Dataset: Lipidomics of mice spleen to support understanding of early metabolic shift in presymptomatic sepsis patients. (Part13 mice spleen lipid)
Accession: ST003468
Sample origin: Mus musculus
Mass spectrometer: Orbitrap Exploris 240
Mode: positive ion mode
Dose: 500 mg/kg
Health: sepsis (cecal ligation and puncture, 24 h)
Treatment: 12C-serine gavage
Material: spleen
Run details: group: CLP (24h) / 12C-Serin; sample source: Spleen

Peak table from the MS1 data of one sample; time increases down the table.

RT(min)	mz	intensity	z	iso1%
14.44	565.567	6.4e5	-	-
14.44	681.484	3.2e5	-	-
14.44	1333.221	3.2e5	-	-
14.44	452.394	2.8e5	-	-
14.44	698.255	2.8e5	-	-
14.44	476.306	2.5e5	-	-
14.44	716.437	2.4e5	-	-
14.45	1369.165	1.9e6	1	108
14.45	1369.208	1.7e6	1	108
14.45	1395.398	9.9e5	-	-
14.45	1369.666	8.0e5	2	258
14.45	355.070	7.5e5	-	-
14.45	1113.340	6.0e5	-	-
14.45	1354.358	5.4e5	-	-
14.45	848.515	3.9e5	-	-
14.45	1383.395	3.8e5	1	91
14.45	268.978	3.7e5	-	-
14.45	1441.460	3.7e5	-	-
14.45	304.300	3.7e5	-	-
14.45	902.744	3.4e5	-	-
14.45	285.009	3.3e5	-	-
14.45	819.262	3.1e5	-	-
14.45	220.935	2.9e5	-	-
14.45	342.720	2.8e5	-	-
14.45	342.602	2.7e5	-	-
14.45	342.470	2.6e5	-	-
14.45	1307.401	2.5e5	1	112
14.45	342.852	2.4e5	-	-
14.46	1369.603	2.0e6	1	112
14.46	1389.307	1.7e6	1	124
14.46	1409.409	1.5e6	-	-
14.46	1368.604	1.4e6	-	-
14.46	1369.559	1.3e6	1	95
14.46	1368.165	1.2e6	-	-
14.46	1335.343	1.1e6	1	50
14.46	359.029	9.0e5	-	-
14.46	203.086	7.2e5	-	-
14.46	1355.361	7.2e5	-	-
14.46	1369.101	6.9e5	-	-
14.46	1334.347	6.8e5	-	-
14.46	299.062	6.5e5	-	-
14.46	1126.392	6.5e5	-	-
14.46	1102.212	5.0e5	-	-
14.46	1112.341	4.6e5	-	-
14.46	1439.460	4.3e5	-	-
14.46	1101.214	4.0e5	-	-
14.46	818.263	3.6e5	-	-
14.46	666.687	3.4e5	-	-
14.46	342.353	3.3e5	-	-
14.46	1421.389	3.1e5	-	-
14.46	897.666	3.0e5	-	-
14.46	203.081	2.9e5	-	-
14.46	342.103	2.9e5	-	-
14.46	1470.455	2.8e5	1	74
14.46	554.176	2.7e5	-	-
14.46	225.043	2.7e5	-	-
14.46	396.332	2.4e5	-	-
14.47	1382.290	2.5e6	1	128
14.47	1386.288	2.0e6	-	-
14.47	1127.391	7.8e5	1	94
14.47	1481.241	4.0e5	-	-
14.47	928.760	3.8e5	-	-
14.47	950.285	3.3e5	-	-
14.47	639.660	3.2e5	-	-
14.47	1100.212	3.2e5	-	-
14.47	283.175	3.2e5	-	-
14.47	776.233	2.9e5	1	73
14.47	344.228	2.9e5	-	-
14.47	952.285	2.6e5	-	-
14.47	278.893	2.4e5	-	-
14.47	473.377	2.4e5	-	-
14.47	720.873	2.4e5	-	-
14.48	1422.274	3.3e5	-	-
14.48	829.716	2.8e5	-	-
14.48	701.526	2.4e5	-	-
14.51	830.699	2.6e5	-	-
14.53	1041.246	6.3e5	1	83
14.53	1040.245	5.2e5	-	-
14.54	1235.363	5.3e5	1	89
14.54	1234.364	3.6e5	-	-
14.55	592.676	1.6e6	1	40
14.55	712.645	2.6e5	1	42
14.56	1325.322	2.3e6	1	64
14.56	962.322	7.5e5	1	84
14.56	656.583	6.6e5	1	50
14.56	1310.302	4.2e5	-	-
14.56	1294.284	3.3e5	1	118
14.56	1369.277	3.1e5	-	-
14.56	661.538	3.0e5	1	48
14.57	650.645	1.6e6	1	52
14.57	672.627	8.2e5	1	48
14.57	1273.258	4.0e5	1	32
14.57	723.734	2.9e5	-	-
14.58	1322.322	2.5e6	-	-
14.58	1359.311	9.4e5	1	63
14.58	1356.317	9.2e5	-	-
14.58	682.599	8.8e5	1	51
14.58	844.277	4.1e5	-	-
14.58	738.661	4.0e5	1	28
14.58	845.278	3.8e5	1	77
14.58	624.630	2.6e5	-	-
14.59	890.319	2.4e6	-	-
14.59	891.320	2.4e6	1	80
14.59	1216.401	1.7e6	1	107
14.59	1230.405	1.5e6	1	106
14.59	1229.400	9.6e5	-	-
14.59	840.708	5.3e5	1	52
14.59	1215.384	5.2e5	-	-
14.59	687.553	4.6e5	1	43
14.59	1430.375	3.5e5	1	87
14.59	355.070	3.1e5	-	-
14.59	729.543	2.6e5	1	60
14.59	912.765	2.5e5	-	-
14.60	708.614	7.7e5	1	55
14.60	713.569	4.8e5	1	44
14.60	1112.289	2.7e5	1	102
14.60	764.676	2.7e5	-	-
14.60	740.219	2.5e5	-	-
14.60	759.566	2.4e5	-	-
14.61	1131.333	5.9e5	1	84
14.61	832.279	5.4e5	1	76
14.61	1354.335	2.4e5	1	130
14.62	1205.314	2.4e6	-	-
14.62	1204.313	1.8e6	-	-
14.62	1262.362	1.7e6	1	104
14.62	1261.378	7.2e5	-	-
14.62	1260.376	5.5e5	-	-
14.62	1130.331	4.7e5	-	-
14.62	1040.245	2.5e5	-	-
14.65	1085.345	4.0e5	1	92
14.65	1220.343	2.7e5	-	-
14.65	1223.345	2.7e5	-	-
14.66	636.629	1.5e6	1	46
14.66	658.611	9.7e5	1	50
14.66	297.082	2.7e5	-	-
14.67	1056.277	1.3e6	1	93
14.67	1443.219	9.7e5	1	129
14.67	618.618	5.0e5	1	45
14.67	709.718	4.3e5	1	53
14.67	1412.374	4.1e5	-	-
14.67	359.029	3.4e5	-	-
14.67	368.425	3.1e5	-	-
14.67	424.363	2.6e5	-	-
14.68	1470.429	2.8e6	1	142
14.68	1484.437	2.3e6	1	132
14.68	1464.329	1.1e6	1	131
14.68	1443.641	9.3e5	1	130
14.68	1442.167	8.0e5	1	143
14.68	1446.637	7.1e5	-	-
14.68	1463.326	6.7e5	-	-
14.68	1483.426	6.0e5	-	-
14.68	1407.363	4.8e5	1	108
14.68	1443.098	4.5e5	1	100
14.68	1428.375	4.5e5	1	130
14.68	1146.324	3.6e5	-	-
14.68	299.062	3.3e5	-	-
14.68	440.358	3.1e5	-	-
14.68	811.599	2.8e5	-	-
14.68	540.447	2.7e5	-	-
14.68	1427.377	2.5e5	-	-
14.69	1417.277	1.5e6	1	108
14.69	1416.278	1.0e6	-	-
14.69	846.695	5.3e5	1	42
14.69	1469.422	5.3e5	-	-
14.71	872.710	3.3e5	1	50
14.74	966.263	1.3e6	1	78
14.74	1357.315	1.0e6	1	104
14.74	1414.372	6.1e5	1	74
14.74	996.310	4.5e5	1	89
14.74	1361.308	4.0e5	1	46
14.74	1174.378	3.5e5	-	-
14.74	1200.410	3.3e5	1	117
14.74	1172.377	2.8e5	1	104
14.76	904.758	2.9e5	1	70
14.77	607.566	1.7e6	1	43
14.77	670.634	1.1e6	1	44
14.77	715.546	6.5e5	1	42
14.77	1472.338	6.0e5	1	128
14.77	846.293	5.8e5	1	77
14.77	930.771	3.3e5	1	65
14.77	932.788	2.7e5	1	53
14.77	732.540	2.7e5	-	-
14.77	960.822	2.6e5	1	54
14.77	909.714	2.6e5	-	-
14.78	684.650	1.5e6	1	47
14.78	341.305	1.1e6	1	26
14.78	625.577	6.4e5	1	41
14.78	698.666	5.1e5	1	43
14.78	1288.103	4.8e5	1	91
14.78	893.720	3.7e5	1	73
14.78	705.517	3.0e5	1	53
14.78	935.731	2.5e5	1	66
14.78	986.838	2.5e5	-	-
14.78	1427.446	2.4e5	-	-
14.79	1308.383	2.4e5	1	124
14.80	888.766	4.5e5	-	-
14.80	916.794	2.8e5	1	56
14.82	688.639	2.8e5	-	-
14.83	1207.293	3.0e6	-	-
14.83	1424.246	6.8e5	-	-
14.83	1250.334	2.5e5	1	57
14.84	1369.184	1.7e6	1	100
14.84	1368.183	1.2e6	-	-
14.84	1291.422	1.2e6	1	109
14.84	1425.246	1.0e6	1	99
14.84	1304.425	1.0e6	1	122
14.84	1303.419	5.5e5	-	-
14.84	634.650	4.6e5	1	48
14.84	1160.184	4.5e5	1	102
14.84	1263.586	4.3e5	1	102
14.84	1328.319	4.3e5	-	-
14.84	1212.292	4.2e5	1	29
14.84	1249.235	4.1e5	1	120
14.84	1159.183	3.8e5	-	-
14.84	1263.199	3.7e5	1	99
14.84	1263.547	3.7e5	1	94
14.84	1284.326	3.6e5	1	90
14.84	919.736	3.4e5	1	63
14.84	889.769	2.9e5	-	-
14.84	802.389	2.9e5	1	50
14.84	1310.303	2.9e5	1	90
14.86	1458.231	2.2e6	1	134
14.86	1290.420	9.0e5	-	-
14.86	914.783	3.7e5	1	65
14.86	1296.283	3.5e5	1	78
14.86	707.739	2.8e5	-	-
14.86	997.308	2.7e5	1	92
14.86	1289.406	2.5e5	-	-
14.87	1488.262	2.5e5	-	-
14.88	1204.347	3.2e5	1	118
14.88	359.029	2.3e5	-	-
14.89	1278.332	1.0e6	1	120
14.89	1335.397	5.3e5	-	-
14.89	1036.341	5.1e5	1	100
14.89	1334.396	3.6e5	-	-
14.90	672.627	2.5e6	1	44
14.90	723.734	1.0e6	1	47
14.90	632.634	9.1e5	1	47
14.90	1412.371	4.0e5	1	126
14.90	688.601	2.6e5	1	56
14.92	964.338	1.7e6	1	82
14.92	942.812	2.8e5	-	-
14.92	1158.363	2.6e5	1	106
14.92	886.752	2.5e5	1	66
14.93	786.701	6.0e5	1	44
14.94	758.670	2.8e6	1	51
14.94	738.550	1.3e6	1	37
14.94	1364.279	1.3e6	1	123
14.94	732.617	1.2e6	1	48
14.94	800.716	6.3e5	1	51
14.94	753.546	4.2e5	1	57
14.95	744.654	2.8e6	1	52
14.95	788.678	5.5e5	1	55
14.95	1336.243	3.4e5	1	98
14.95	757.648	3.1e5	-	-
14.97	1147.327	9.4e5	1	97
14.97	1146.326	7.9e5	-	-
14.97	684.614	5.1e5	1	45
14.97	794.620	2.4e5	-	-
14.98	812.655	3.1e6	1	64
14.98	833.583	1.1e6	1	59
14.98	1402.264	1.1e6	1	54
14.98	1454.329	4.0e5	1	140
14.98	1458.330	3.8e5	-	-
14.98	715.585	2.8e5	1	39
14.98	1339.303	2.7e5	-	-
14.99	1398.266	1.2e6	1	128
14.99	710.629	5.4e5	1	54
14.99	841.690	4.1e5	-	-
14.99	1275.431	3.9e5	1	89
14.99	816.602	3.1e5	-	-
15.00	1442.401	6.2e5	-	-
15.00	1447.401	3.2e5	1	71
15.00	1274.428	2.5e5	-	-
15.01	912.766	3.3e5	1	55
15.01	968.828	2.9e5	1	84
15.01	736.644	2.8e5	1	61
15.03	1456.328	6.8e5	1	88
15.04	1400.265	1.8e6	1	85
15.06	1042.280	8.5e5	1	51
15.06	1040.282	6.8e5	1	99
15.07	1296.349	3.4e5	1	126
15.07	652.661	3.3e5	1	48
15.08	1378.445	8.5e5	1	90
15.08	1339.314	7.9e5	1	88
15.08	1364.437	7.5e5	1	91
15.08	1377.440	3.8e5	-	-
15.08	805.238	3.1e5	2	97
15.08	1338.198	2.8e5	-	-
15.08	826.670	2.4e5	1	53
15.09	839.671	4.9e5	-	-
15.09	920.313	4.7e5	1	64
15.09	838.669	3.7e5	-	-
15.11	1353.345	7.8e5	1	104
15.12	1352.343	5.3e5	-	-
15.12	1409.414	2.5e5	-	-
15.13	1248.249	9.4e5	1	119
15.13	895.736	3.3e5	1	54
15.14	890.780	4.0e5	1	63
15.17	1054.297	2.8e6	1	98
15.17	1491.008	6.5e5	1	91
15.17	916.797	4.4e5	1	57
15.17	921.752	3.6e5	1	65
15.18	1440.991	1.2e6	1	94
15.18	1110.360	3.8e5	1	105
15.18	1445.945	3.2e5	1	95
15.18	918.809	2.8e5	1	56
15.18	1489.318	2.7e5	-	-
15.20	1038.357	9.7e5	1	90
15.20	944.827	4.5e5	1	71
15.20	757.649	3.2e5	-	-
15.20	990.774	3.0e5	2	193
15.21	1293.385	2.8e6	1	105
15.21	1292.385	2.0e6	-	-
15.21	1471.960	8.5e5	1	94
15.21	970.843	3.2e5	1	74
15.21	670.635	3.1e5	1	48
15.21	1348.448	2.8e5	1	110
15.22	675.591	4.8e5	1	42
15.22	1449.979	4.3e5	1	93
15.22	1493.934	2.4e5	1	85
15.25	841.246	5.4e5	2	160
15.26	1356.310	2.4e5	-	-
15.27	888.766	2.8e5	1	61
15.28	1466.492	3.0e6	1	140
15.28	1493.022	6.4e5	1	82
15.29	1438.456	7.6e5	1	133
15.29	1452.460	7.1e5	1	125
15.29	1451.457	3.8e5	-	-
15.29	1490.317	3.1e5	1	84
15.29	914.784	2.7e5	1	72
15.30	1156.402	2.3e6	1	106
15.31	1115.300	4.3e5	1	89
15.31	1114.299	3.5e5	-	-
15.32	712.645	4.6e5	1	48
15.34	1427.370	4.0e5	1	123
15.34	1426.370	2.7e5	-	-
15.37	994.330	2.4e5	1	87
15.39	764.676	4.1e5	1	52
15.40	1443.007	5.1e5	1	80
15.41	1366.404	1.0e6	1	135
15.41	790.692	4.9e5	1	54
15.41	795.648	2.5e5	1	59
15.43	878.256	1.8e6	2	172
15.43	1128.316	1.8e6	1	107
15.43	1185.380	3.2e5	1	89
15.43	1184.379	2.5e5	-	-
15.45	1469.022	2.1e6	1	90
15.45	1473.976	5.3e5	1	96
15.45	1112.376	4.7e5	-	-
15.46	1113.376	5.7e5	1	102
15.46	756.702	4.5e5	1	55
15.47	816.708	6.9e5	1	60
15.47	1495.037	4.6e5	1	89
15.47	623.002	4.0e5	2	82
15.47	837.638	2.5e5	1	54
15.49	1064.792	4.3e5	2	131
15.49	821.663	4.2e5	1	51
15.49	872.771	2.6e5	1	58
15.53	1230.421	1.4e6	1	112
15.53	847.679	5.1e5	1	55
15.54	842.723	1.0e6	1	56
15.54	898.786	4.0e5	1	60
15.54	863.653	3.7e5	1	57
15.57	868.739	1.9e6	1	60
15.57	873.695	9.1e5	1	66
15.57	889.669	7.1e5	1	67
15.57	961.818	5.2e5	1	59
15.57	924.802	4.4e5	1	78
15.57	910.788	3.0e5	1	69
15.58	915.265	2.9e6	-	-
15.58	481.413	3.5e5	2	69
15.61	1441.423	7.7e5	1	116
15.61	1440.423	5.2e5	-	-
15.62	899.710	1.3e6	1	61
15.63	894.755	2.5e6	1	67
15.63	915.684	9.5e5	1	70
15.63	950.817	8.2e5	1	72
15.63	936.802	5.4e5	1	64
15.63	922.783	4.9e5	1	78
15.65	1202.334	1.2e6	1	117
15.65	1258.398	2.4e5	1	109
15.66	1471.037	8.0e5	1	87
15.66	944.770	4.0e5	1	80
15.67	1186.393	3.0e5	1	98
15.68	936.780	2.3e6	1	73
15.68	885.673	1.7e6	1	62
15.68	922.767	1.2e6	1	68
15.68	908.749	7.5e5	1	70
15.70	901.648	7.6e5	1	76
15.71	745.629	2.7e5	1	47
15.72	766.692	8.1e5	1	51
15.72	740.676	5.5e5	1	47
15.72	771.647	4.1e5	1	30
15.72	822.754	3.2e5	1	61
15.72	796.740	2.4e5	1	64
15.73	1304.440	1.0e6	1	125
15.74	792.708	2.2e6	1	59
15.74	797.663	1.2e6	1	49
15.74	813.638	6.7e5	1	42
